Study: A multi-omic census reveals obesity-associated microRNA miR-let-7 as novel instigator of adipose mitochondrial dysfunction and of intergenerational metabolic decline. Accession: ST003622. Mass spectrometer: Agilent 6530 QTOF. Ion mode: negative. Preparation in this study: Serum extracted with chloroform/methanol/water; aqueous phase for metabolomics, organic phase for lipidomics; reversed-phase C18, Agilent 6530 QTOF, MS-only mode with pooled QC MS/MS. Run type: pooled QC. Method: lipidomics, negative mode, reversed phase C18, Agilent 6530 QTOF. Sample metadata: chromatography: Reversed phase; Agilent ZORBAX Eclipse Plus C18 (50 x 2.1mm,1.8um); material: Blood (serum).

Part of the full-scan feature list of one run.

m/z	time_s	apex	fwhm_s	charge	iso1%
325.184	49	8.3e3	6	-	-
277.180	49	3.9e3	8	-	-
225.006	49	3.4e3	5	-	-
241.181	49	2.3e4	4	1	17
584.324	49	7.9e3	14	1	47
323.185	49	6.5e3	5	1	20
572.322	49	5.6e3	10	1	44
526.314	49	4.7e3	6	1	43
763.482	50	2.3e4	5	1	42
739.438	50	1.1e4	6	1	45
233.153	50	4.6e3	4	-	-
625.163	50	4.1e3	7	1	30
962.026	51	3.8e3	5	-	-
1162.184	51	3.9e3	4	1	33
719.456	52	2.4e4	6	1	39
955.971	52	1.8e5	5	1	20
805.985	52	7.8e4	5	1	17
1062.018	52	1.8e4	6	1	30
982.411	52	1.6e4	2	-	-
1010.026	52	1.3e4	5	1	31
1079.976	52	1.2e4	5	1	38
695.412	52	9.6e3	7	1	43
1040.038	52	6.6e3	5	1	30
963.007	52	3.7e3	6	-	-
980.017	53	1.1e7	6	1	24
980.258	53	1.1e6	6	1	21
1033.988	53	2.7e5	7	1	22
983.012	53	1.1e5	5	1	16
966.000	53	6.9e4	5	1	21
978.978	53	6.5e3	5	-	-
996.013	53	4.0e3	5	-	-
1024.041	53	3.7e3	5	1	35
981.622	53	1.3e4	5	-	-
994.030	53	5.6e3	6	-	-
600.332	54	4.3e3	8	-	-
253.142	54	5.5e3	7	-	-
195.138	54	3.4e3	7	-	-
675.429	55	2.1e4	7	1	38
171.138	55	1.6e4	5	1	12
576.328	55	7.7e3	8	1	40
651.385	55	9.9e3	6	1	37
174.002	55	4.1e3	11	-	-
143.991	56	7.4e3	12	-	-
634.335	56	3.7e3	5	1	41
61.989	56	3.6e3	15	-	-
552.329	56	3.5e4	6	1	30
201.036	57	1.0e4	37	-	-
297.243	57	7.0e3	11	1	22
607.359	57	6.6e3	6	1	43
225.001	57	4.9e3	7	-	-
387.026	57	8.5e3	15	-	-
463.011	57	6.6e3	11	-	-
253.031	57	4.0e3	16	-	-
225.060	57	3.4e3	5	-	-
194.988	58	2.1e4	16	1	5
89.024	58	7.6e3	24	-	-
179.056	58	4.4e3	18	-	-
269.089	58	3.4e3	13	-	-
127.001	58	1.1e4	36	-	-
339.200	58	6.9e3	6	1	30
631.398	59	1.7e4	8	1	41
529.326	59	5.0e3	9	1	40
505.265	59	3.9e3	7	-	-
375.180	59	3.4e3	14	-	-
554.316	59	4.5e3	3	-	-
319.201	60	4.2e3	5	-	-
379.245	60	4.2e3	10	1	29
171.027	60	3.9e4	21	1	7
540.327	60	4.6e3	7	1	41
157.000	61	5.6e3	14	-	-
216.934	61	4.1e3	37	-	-
237.149	61	3.5e3	6	-	-
277.183	61	3.6e3	25	-	-
568.330	62	3.7e3	10	1	41
587.364	62	2.1e4	7	1	35
558.286	62	4.0e3	8	1	41
742.354	62	3.8e3	10	1	51
476.277	63	3.6e4	9	1	28
586.362	63	4.5e3	7	-	-
736.336	63	5.7e3	10	1	41
578.346	64	4.3e5	9	1	30
660.349	64	1.8e4	11	1	35
1097.677	64	1.2e4	6	1	69
504.308	64	5.3e3	9	-	-
1121.678	64	8.8e3	7	1	77
582.285	64	6.6e3	7	1	35
343.228	64	6.2e3	5	1	30
602.346	65	1.8e5	9	1	32
500.281	65	5.8e4	8	1	29
524.278	65	5.2e4	7	1	31
401.227	65	1.1e4	4	1	27
606.284	65	5.7e3	8	-	-
1145.677	65	5.2e3	8	1	73
708.352	65	3.4e3	10	-	-
626.345	65	6.2e4	9	1	37
319.225	65	2.3e4	4	1	23
528.307	65	3.5e3	9	-	-
543.335	66	3.3e4	6	1	32
684.349	66	8.4e3	10	1	39
542.336	66	8.1e3	7	-	-
197.154	66	1.4e4	6	1	16
279.158	66	6.7e3	6	-	-
250.144	66	4.4e3	5	-	-
628.356	67	6.6e3	22	-	-
269.212	67	5.9e3	8	1	22
445.199	67	2.0e4	36	-	-
291.198	67	3.6e3	13	-	-
309.175	67	3.4e3	31	-	-
1287.017	68	4.6e3	5	1	31
181.071	68	4.4e3	24	-	-
265.147	68	4.5e3	34	1	23
485.285	68	6.5e3	6	1	34
498.311	69	1.3e4	6	-	-
446.203	69	5.1e3	28	-	-
499.308	69	5.1e4	6	-	-
1073.677	69	4.7e3	9	1	65
305.172	70	6.9e3	12	1	24
305.209	70	4.2e3	15	-	-
223.170	71	2.2e4	12	1	16
712.342	71	9.9e3	8	-	-
630.365	71	4.1e3	7	-	-
480.309	71	1.0e4	7	1	36
530.304	71	4.8e3	9	-	-
608.320	71	4.2e3	6	-	-
554.347	72	8.2e5	6	1	30
1049.678	72	3.9e4	5	1	56
636.348	72	3.4e4	8	1	32
1545.011	72	4.7e3	5	1	93
540.329	72	3.5e3	6	1	39
584.350	72	3.4e3	7	1	46
1131.680	72	6.3e3	6	1	63
718.356	72	4.9e3	10	1	39
713.347	72	3.9e3	8	-	-
232.975	72	3.7e3	30	-	-
455.282	73	4.9e4	7	1	26
454.285	73	1.3e4	7	-	-
234.976	73	5.2e3	23	-	-
1075.692	73	7.4e3	8	1	62
586.340	74	4.3e3	8	-	-
292.029	74	3.5e3	17	-	-
156.992	75	6.6e3	220	-	-
452.277	75	4.7e4	5	1	26
604.359	75	2.8e4	13	1	34
534.281	75	6.1e3	6	1	31
235.169	75	4.4e3	6	-	-
668.342	75	3.9e3	6	1	45
410.259	77	6.7e3	6	-	-
411.255	77	2.8e4	6	1	24
513.322	77	3.4e3	10	-	-
542.314	79	4.2e3	7	-	-
624.316	79	3.9e3	7	1	46
199.170	80	2.5e4	5	1	14
239.059	80	1.5e4	6	1	25
281.173	80	5.7e3	5	-	-
506.323	80	3.9e3	8	-	-
580.361	81	2.8e5	7	1	31
662.364	81	1.7e4	8	1	36
1101.708	81	5.6e3	5	1	64
738.351	81	5.4e3	8	-	-
744.368	81	5.3e3	9	1	38
299.258	82	4.3e3	10	1	21
237.186	83	4.7e4	5	1	19
489.277	83	1.6e4	7	1	34
271.227	83	4.6e3	8	1	24
319.191	83	1.0e4	6	1	27
469.296	83	3.9e3	10	-	-
498.289	84	4.6e3	7	-	-
478.293	86	1.2e4	6	1	31
540.365	87	4.0e3	7	-	-
353.213	87	3.8e3	2	-	-
568.357	90	1.0e4	11	1	35
473.282	91	1.5e4	6	1	33
606.376	95	4.7e3	10	1	40
158.975	95	9.9e3	24	-	-
249.185	97	9.2e3	7	1	22
225.185	99	3.1e4	12	1	17
489.276	99	1.4e4	7	1	36
307.189	99	6.2e3	12	1	23
341.269	104	4.2e3	6	1	24
100.933	105	5.0e3	23	-	-
355.227	108	3.6e3	6	1	28
740.365	111	7.9e3	9	-	-
508.340	111	5.3e3	8	1	33
582.377	112	4.0e5	8	1	30
1105.740	112	1.1e4	6	1	67
746.383	112	6.4e3	11	1	39
664.379	112	2.5e4	9	1	37
413.290	112	1.5e4	7	1	27
251.201	114	8.7e3	7	1	18
499.171	117	4.6e3	56	-	-
480.308	119	2.2e4	7	1	28
562.313	120	3.9e3	7	-	-
608.392	124	6.9e3	9	-	-
239.059	125	8.2e3	7	1	23
313.078	126	4.9e3	6	-	-
391.207	126	6.6e3	7	1	24
227.201	127	1.2e5	7	1	16
309.203	127	2.1e4	7	1	18
473.211	128	3.5e3	7	-	-
389.289	137	4.6e3	20	-	-
277.217	138	8.1e4	9	1	19
359.219	139	1.1e4	10	-	-
279.228	139	4.3e3	9	-	-
301.217	142	8.6e3	7	1	26
596.392	143	4.3e3	9	1	34
253.217	147	7.3e5	7	1	17
335.220	147	1.1e5	7	1	20
417.223	147	3.3e4	7	1	22
611.425	147	7.8e3	5	1	36
493.209	147	5.5e3	7	1	29
581.228	147	5.0e3	8	1	32
389.192	147	4.7e3	9	1	28
465.304	147	1.3e5	8	1	31
547.306	147	2.2e4	8	1	32
499.223	147	1.0e4	7	1	29
529.423	147	9.3e3	5	1	37
411.206	147	6.0e3	7	1	27
693.429	147	3.9e3	5	1	42
415.305	148	1.5e4	7	1	29
575.211	148	4.3e3	7	-	-
550.284	148	4.6e3	9	1	33
338.198	149	3.9e3	10	-	-
309.176	149	4.1e3	42	-	-
499.173	158	3.8e3	10	-	-
499.170	158	4.4e3	6	-	-
241.217	159	1.5e4	7	1	17
479.322	161	4.1e3	6	1	35
479.319	161	4.2e3	6	1	34
695.311	162	1.0e4	6	1	38
421.156	162	3.9e3	51	-	-
415.208	166	5.6e3	4	1	32
827.464	167	3.4e3	5	1	55
581.453	167	2.3e4	5	1	41
663.456	167	1.9e4	5	1	41
525.241	167	1.7e4	6	1	27
745.460	167	8.1e3	5	1	47
437.221	167	7.9e3	6	1	30
739.513	167	6.4e3	5	-	-
377.209	167	5.2e3	6	1	26
601.227	167	4.4e3	6	1	31
391.245	167	4.1e3	6	1	26
683.230	167	3.4e3	7	1	33
279.233	168	1.3e6	5	1	19
361.235	168	1.9e5	5	1	21
736.518	168	1.2e5	5	1	47
443.238	168	5.4e4	5	1	24
818.521	168	9.6e3	6	1	56
491.238	168	8.9e3	5	1	33
519.224	168	6.8e3	5	1	26
607.244	168	5.8e3	7	1	32
327.232	168	2.4e5	5	1	23
409.235	168	4.2e4	5	1	25
629.453	168	1.3e4	4	1	45
711.456	168	7.1e3	5	1	55
364.213	168	5.1e3	6	-	-
605.453	169	1.1e4	4	1	43
610.407	169	1.1e4	7	1	37
687.456	169	7.4e3	4	1	39
653.453	169	4.8e3	4	1	44
769.460	169	3.6e3	4	1	48
303.232	170	2.9e5	5	1	22
385.235	170	4.8e4	5	1	25
467.238	170	1.1e4	5	1	28
415.220	170	4.3e3	2	-	-
549.241	170	3.7e3	6	1	36
267.232	172	2.3e4	6	1	22
762.533	172	7.2e3	6	1	56
349.235	172	3.7e3	7	1	27
445.200	173	1.3e4	22	-	-
489.277	173	5.2e3	34	-	-
479.372	173	4.1e3	6	1	44
313.078	176	1.1e4	5	1	27
339.233	178	3.7e4	5	1	26
605.405	179	6.8e3	5	1	44
391.207	181	6.9e3	6	1	24
411.250	181	6.3e3	5	-	-
1176.236	181	3.4e3	5	1	49
255.233	182	1.5e6	5	1	18
337.235	182	2.7e5	5	1	19
419.238	182	9.2e4	5	1	22
329.248	182	3.1e4	5	1	26
615.456	182	3.1e4	4	1	39
501.241	182	3.1e4	6	1	26
697.459	182	1.6e4	4	1	42
583.244	182	1.0e4	7	1	28
577.227	182	7.5e3	6	1	26
691.443	182	6.2e3	5	1	47
773.447	182	5.6e3	4	1	44
855.452	182	4.5e3	5	1	46
435.212	182	4.4e3	5	1	25
893.678	182	3.5e3	4	1	59
533.454	182	3.0e4	4	1	37
413.222	182	1.3e4	5	1	28
495.225	182	1.0e4	6	1	27
353.208	182	8.5e3	6	1	19
779.465	182	7.8e3	5	1	40
367.247	182	5.1e3	6	-	-
659.230	182	5.1e3	7	1	32
609.440	182	3.9e3	3	-	-
665.248	182	3.8e3	7	-	-
305.247	185	4.3e4	5	1	21
387.250	185	7.3e3	5	1	28
417.320	186	3.9e3	7	-	-
537.378	187	6.4e3	6	1	36
588.431	188	5.9e3	10	1	42
590.444	190	1.4e4	10	-	-
329.248	190	3.7e4	5	1	22
411.251	190	7.6e3	5	1	30
609.259	193	1.0e4	8	-	-
379.226	193	1.0e4	5	1	24
743.473	193	7.5e3	5	1	50
907.481	193	4.9e3	5	1	50
339.209	193	4.5e3	6	-	-
499.222	193	4.3e3	7	1	30
622.380	193	3.9e3	5	-	-
780.542	193	3.4e3	5	1	51
281.248	193	2.7e6	5	1	20
363.251	193	4.3e5	5	1	21
445.253	193	1.2e5	5	1	26
585.485	193	6.8e4	5	1	40
667.487	193	6.0e4	5	1	40
527.256	193	3.6e4	6	1	27
749.491	193	2.4e4	5	1	41
439.237	193	1.6e4	5	1	25
366.228	193	1.0e4	6	1	21
417.222	193	9.5e3	7	1	26
831.495	193	8.5e3	5	1	57
603.243	193	7.2e3	7	1	29
393.261	193	6.8e3	7	1	25
971.726	193	6.5e3	5	1	65
825.478	193	5.8e3	5	1	48
461.228	193	5.4e3	5	1	28
661.471	193	5.0e3	5	1	52
377.236	193	3.7e3	6	1	29
913.498	193	3.6e3	6	1	53
521.239	194	1.1e4	6	1	30
889.723	194	6.9e3	4	1	57
1053.728	194	3.7e3	5	1	77
349.235	194	4.2e3	8	1	24
691.262	195	3.6e3	9	-	-
610.263	195	3.5e3	7	-	-
685.246	195	4.8e3	8	1	33
764.549	199	3.9e4	5	1	51
355.264	199	6.6e3	5	1	32
846.552	199	4.4e3	5	1	56
591.447	201	5.4e3	7	-	-
413.268	202	5.5e3	5	1	30
560.434	203	4.1e4	5	1	34
331.263	203	3.1e4	5	1	26
269.247	203	1.8e4	9	1	19
572.434	204	5.2e3	10	-	-
602.444	205	2.3e4	7	1	41
604.460	207	6.0e4	6	1	37
307.263	207	3.1e4	6	1	23
389.273	207	5.1e3	5	-	-
313.078	208	4.4e3	5	-	-
165.040	209	3.7e3	4	-	-
239.057	209	3.5e3	6	1	26
776.497	211	6.8e3	5	1	45
1370.780	211	3.6e3	5	1	80
295.263	213	9.0e3	6	1	19
574.450	213	3.0e5	7	1	35
656.452	214	9.8e3	7	1	41
586.449	215	1.1e4	9	1	42
616.460	216	2.3e4	9	1	39
618.475	218	7.7e4	7	1	38
700.478	218	3.5e3	7	1	58
605.462	220	5.9e3	6	-	-
283.264	224	5.4e5	5	1	18
365.266	224	7.9e4	5	1	21
447.269	224	2.5e4	5	1	28
529.273	224	1.1e4	5	1	29
589.513	224	5.3e3	3	-	-
611.276	224	4.8e3	5	1	34
671.518	224	4.1e3	3	1	46
523.255	224	3.8e3	5	-	-
441.252	224	4.6e3	6	-	-
419.237	225	3.6e3	7	1	26
451.303	225	6.2e3	4	1	26
369.300	226	2.7e4	5	1	25
397.298	228	5.8e3	5	1	30
670.468	231	7.3e3	6	1	38
588.465	232	2.2e5	6	1	36
600.465	232	6.5e3	16	1	41
309.279	232	8.0e4	5	1	23
391.282	232	1.1e4	5	1	28
473.285	233	3.7e3	5	1	36
630.475	234	7.8e3	6	1	40
521.383	235	2.3e4	5	1	36
632.491	235	2.4e4	5	1	37
603.386	235	8.0e3	6	1	35
463.011	239	5.3e3	83	-	-
641.408	239	9.7e3	6	1	42
469.028	239	4.7e3	81	-	-
239.058	240	6.4e3	6	1	27
733.549	241	7.3e3	5	1	44
614.480	243	7.6e3	8	1	43
833.518	245	5.8e4	5	1	46
297.278	245	4.7e3	9	1	25
915.520	245	4.6e3	5	1	50
